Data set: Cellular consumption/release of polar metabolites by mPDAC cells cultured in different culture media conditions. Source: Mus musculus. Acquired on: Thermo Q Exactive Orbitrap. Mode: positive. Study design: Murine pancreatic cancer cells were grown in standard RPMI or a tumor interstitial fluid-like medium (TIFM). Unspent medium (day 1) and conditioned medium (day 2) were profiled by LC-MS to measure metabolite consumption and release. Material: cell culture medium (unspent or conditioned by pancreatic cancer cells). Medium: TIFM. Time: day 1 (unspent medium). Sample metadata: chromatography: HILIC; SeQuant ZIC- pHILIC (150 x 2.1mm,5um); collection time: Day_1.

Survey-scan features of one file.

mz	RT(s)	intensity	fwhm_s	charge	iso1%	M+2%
102.889	401	3.2e5	12	-	-	-
74.852	401	3.2e5	17	-	-	-
94.786	401	2.9e5	9	-	-	-
74.225	401	2.5e5	10	-	-	-
637.979	402	9.5e5	8	-	-	-
376.140	402	6.0e5	12	-	-	-
142.038	402	5.8e5	12	-	-	-
373.062	402	4.5e5	15	-	-	-
79.115	402	2.9e5	10	-	-	-
82.647	402	2.8e5	23	-	-	-
75.486	402	2.8e5	11	-	-	-
159.497	404	8.0e5	11	-	-	-
464.232	404	5.8e5	8	-	-	-
668.666	404	5.4e5	8	-	-	-
74.221	404	3.6e5	11	-	-	-
314.147	404	3.2e5	7	-	-	-
118.060	405	5.4e5	6	-	-	-
140.037	405	4.1e5	7	-	-	-
271.374	405	3.0e5	10	-	-	-
80.150	405	2.5e5	10	-	-	-
477.167	406	3.1e5	11	-	-	-
95.061	407	3.0e5	101	-	-	-
335.028	407	2.9e5	10	-	-	-
638.339	407	2.0e5	8	-	-	-
150.052	408	8.5e5	5	-	-	-
146.981	408	5.6e5	128	-	-	-
637.974	408	4.2e5	8	-	-	-
178.073	408	3.0e5	13	-	-	-
150.064	410	8.2e5	14	-	-	-
311.033	410	3.0e5	7	-	-	-
244.191	410	2.6e5	5	-	-	-
238.181	410	1.9e5	24	-	-	-
176.484	410	1.4e5	11	-	-	-
191.085	411	5.2e5	12	-	-	-
355.369	411	4.0e5	73	-	-	-
168.139	411	2.5e5	59	-	-	-
294.445	411	2.2e5	10	-	-	-
94.053	411	1.6e5	7	-	-	-
167.074	411	1.3e5	7	-	-	-
151.056	412	4.2e5	19	-	-	-
678.793	412	4.0e5	14	-	-	-
388.191	412	3.2e5	11	-	-	-
95.342	412	3.1e5	5	-	-	-
261.095	412	1.8e5	6	-	-	-
214.100	412	1.8e5	11	-	-	-
487.394	412	1.2e5	13	-	-	-
74.236	412	9.4e4	6	-	-	-
277.200	413	2.3e5	85	-	-	-
226.181	413	1.7e5	29	-	-	-
679.294	413	1.5e5	12	-	-	-
350.418	413	1.4e5	14	-	-	-
134.032	413	1.4e5	10	-	-	-
151.058	414	8.4e5	13	-	-	-
74.024	414	1.9e5	12	-	-	-
423.998	414	1.8e5	7	-	-	-
227.080	414	1.7e5	13	-	-	-
85.220	414	1.3e5	7	-	-	-
98.840	414	1.3e5	10	-	-	-
416.186	414	1.0e5	11	-	-	-
166.087	416	5.0e5	14	-	-	-
144.081	416	4.5e5	7	-	-	-
286.098	416	3.7e5	13	-	-	-
216.135	416	2.8e5	17	-	-	-
169.134	416	2.4e5	78	-	-	-
341.137	416	1.9e5	4	-	-	-
409.188	416	1.6e5	12	-	-	-
133.038	416	1.4e5	6	-	-	-
336.327	416	1.4e5	30	-	-	-
85.223	416	1.2e5	11	-	-	-
150.107	416	1.2e5	7	-	-	-
356.372	416	1.0e5	51	-	-	-
316.191	416	7.2e4	7	-	-	-
361.147	417	2.8e5	13	-	-	-
249.062	417	2.5e5	19	-	-	-
638.002	417	2.1e5	7	-	-	-
143.073	417	1.6e5	12	-	-	-
197.019	417	1.5e5	11	-	-	-
213.094	417	1.2e5	20	-	-	-
354.338	417	1.1e5	22	-	-	-
384.585	417	1.1e5	13	-	-	-
279.160	417	9.2e4	29	-	-	-
91.114	417	7.9e4	13	-	-	-
146.061	418	8.1e5	18	1	6	-
339.346	418	4.3e5	75	-	-	-
165.114	418	2.8e5	78	-	-	-
159.498	418	2.4e5	6	-	-	-
246.125	418	2.2e5	17	-	-	-
194.023	418	2.1e5	14	-	-	-
150.079	418	2.0e5	7	-	-	-
199.108	418	2.0e5	19	-	-	-
131.163	418	1.9e5	18	-	-	-
130.066	418	1.9e5	18	-	-	-
206.095	418	1.7e5	16	-	-	-
183.161	418	1.3e5	44	-	-	-
159.555	418	1.2e5	13	-	-	-
306.182	418	1.0e5	36	-	-	-
394.353	418	9.2e4	24	-	-	-
93.455	418	6.5e4	11	-	-	-
159.092	419	6.3e5	18	-	-	-
150.042	419	2.7e5	7	-	-	-
170.061	419	2.6e5	17	-	-	-
239.107	419	1.9e5	20	-	-	-
310.311	419	1.5e5	68	-	-	-
199.145	419	8.7e4	13	-	-	-
174.113	419	6.4e4	35	-	-	-
155.107	420	1.2e5	10	-	-	-
188.129	420	1.1e5	6	-	-	-
176.129	420	1.1e5	12	-	-	-
225.124	420	1.0e5	11	-	-	-
90.092	422	4.9e5	16	-	-	-
241.155	422	4.9e5	144	-	-	-
118.123	422	2.7e5	16	-	-	-
424.007	422	1.7e5	8	-	-	-
160.076	422	1.1e5	7	-	-	-
190.078	422	1.0e5	7	-	-	-
392.289	422	8.9e4	23	-	-	-
383.218	422	8.7e4	17	-	-	-
202.108	422	7.1e4	31	-	-	-
341.048	422	6.6e4	11	-	-	-
138.055	423	2.2e5	12	-	-	-
175.002	423	5.7e4	35	-	-	-
76.076	423	5.7e4	11	-	-	-
247.167	423	5.6e4	32	-	-	-
132.077	424	1.1e5	14	-	-	-
416.216	424	7.3e4	54	-	-	-
753.785	424	6.5e4	12	-	-	-
114.092	424	5.8e4	26	-	-	-
370.234	425	9.4e4	13	-	-	-
240.171	425	8.4e4	34	-	-	-
212.170	425	7.7e4	11	-	-	-
352.322	425	5.9e4	6	-	-	-
824.702	425	4.9e4	8	-	-	-
205.085	426	4.5e5	17	-	-	-
155.155	426	2.2e5	20	-	-	-
313.177	426	1.9e5	78	-	-	-
104.107	426	1.2e5	23	-	-	-
186.088	426	7.8e4	13	-	-	-
259.191	426	6.9e4	40	-	-	-
424.364	426	6.2e4	28	-	-	-
271.363	426	5.1e4	8	-	-	-
185.129	428	1.8e5	87	-	-	-
229.200	428	1.2e5	63	-	-	-
262.145	428	1.1e5	19	-	-	-
167.082	428	8.2e4	11	-	-	-
114.111	428	6.8e4	6	-	-	-
212.106	429	9.0e4	10	-	-	-
512.175	429	7.0e4	8	-	-	-
570.459	429	5.9e4	13	-	-	-
179.031	429	5.8e4	12	-	-	-
380.132	429	5.7e4	12	-	-	-
208.134	429	5.6e4	14	-	-	-
83.171	429	4.9e4	6	-	-	-
347.863	429	4.9e4	5	-	-	-
116.108	429	3.8e4	10	-	-	-
102.128	430	1.5e5	19	-	-	-
455.182	430	1.2e5	13	-	-	-
326.197	430	7.2e4	18	-	-	-
288.058	430	6.5e4	16	-	-	-
307.102	430	5.8e4	14	-	-	-
256.784	430	5.1e4	13	-	-	-
500.891	430	5.1e4	20	-	-	-
108.069	430	5.0e4	29	-	-	-
266.076	431	9.9e5	17	1	12	-
176.094	431	5.4e5	18	-	-	-
246.098	431	3.8e5	14	-	-	-
348.067	431	3.8e5	16	-	-	-
174.097	431	1.1e5	29	-	-	-
244.127	431	7.9e4	14	-	-	-
198.076	431	7.2e4	12	-	-	-
194.103	431	7.0e4	18	-	-	-
104.067	431	6.8e4	16	-	-	-
230.125	431	6.7e4	12	-	-	-
408.369	431	6.2e4	12	-	-	-
227.066	431	6.0e4	13	-	-	-
205.120	431	5.0e4	23	-	-	-
131.017	431	4.9e4	12	-	-	-
232.191	431	4.5e4	7	-	-	-
245.091	432	3.6e5	14	-	-	-
581.428	432	1.2e5	12	-	-	-
173.117	432	6.0e4	11	-	-	-
90.055	432	5.9e4	24	-	-	-
173.093	432	4.5e4	11	-	-	-
456.970	432	4.5e4	8	-	-	-
142.123	432	4.5e4	22	-	-	-
605.248	432	4.4e4	11	-	-	-
164.137	432	4.0e4	8	-	-	-
166.108	433	3.1e5	101	-	-	-
141.066	433	1.7e5	20	-	-	-
347.071	433	9.6e4	12	-	-	-
426.045	433	9.4e4	16	-	-	-
134.064	433	9.1e4	22	-	-	-
222.098	433	7.4e4	17	-	-	-
282.049	433	7.1e4	10	-	-	-
153.078	433	6.4e4	20	-	-	-
772.079	433	6.2e4	12	-	-	-
523.461	433	5.9e4	19	-	-	-
238.200	433	5.2e4	12	-	-	-
125.091	433	5.0e4	16	-	-	-
278.212	433	4.9e4	23	-	-	-
243.135	433	4.8e4	30	-	-	-
